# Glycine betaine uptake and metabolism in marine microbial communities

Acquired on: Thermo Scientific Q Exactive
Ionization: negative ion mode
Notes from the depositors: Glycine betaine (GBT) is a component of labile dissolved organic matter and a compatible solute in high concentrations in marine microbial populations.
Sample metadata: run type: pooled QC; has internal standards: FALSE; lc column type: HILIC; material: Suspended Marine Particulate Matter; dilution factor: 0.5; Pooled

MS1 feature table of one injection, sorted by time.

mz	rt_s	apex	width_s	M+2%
116.0244	800	1.2e5	8	-
248.9226	800	1.2e5	22	-
137.0347	800	1.1e5	9	-
133.0397	800	9.6e4	14	-
60.9803	801	4.3e5	12	-
60.9793	801	4.0e5	9	-
61.0040	801	3.9e5	12	-
146.0715	802	1.4e5	8	-
88.0028	802	1.3e5	11	-
174.9736	802	1.3e5	12	-
256.8905	802	9.0e4	6	-
72.0079	803	1.2e5	10	-
148.9610	804	5.1e5	172	-
180.9575	804	4.1e5	51	-
111.0553	804	1.9e5	13	-
210.0782	804	1.2e5	8	-
227.9952	805	1.9e5	23	-
222.9147	805	1.7e5	21	-
244.9034	805	9.7e4	7	-
107.0433	805	2.3e5	28	-
92.0494	805	1.5e5	59	-
256.9113	805	1.5e5	10	-
60.9668	806	3.8e5	7	-
61.0169	806	3.2e5	11	-
61.9913	806	1.4e5	10	-
115.0390	806	1.1e5	9	-
61.0270	807	2.9e5	17	-
107.9331	808	9.2e4	10	-
214.9334	810	1.9e5	22	-
101.0233	810	1.3e5	23	-
171.9906	813	2.3e5	11	-
60.9737	813	2.1e5	15	-
265.9103	813	2.1e5	16	-
74.0235	814	1.7e5	41	-
274.9095	814	1.4e5	14	-
173.0461	815	1.1e5	5	-
118.0400	816	4.4e5	12	-
131.0354	816	3.7e5	8	-
130.0401	816	2.7e5	7	-
125.0346	816	1.5e5	11	-
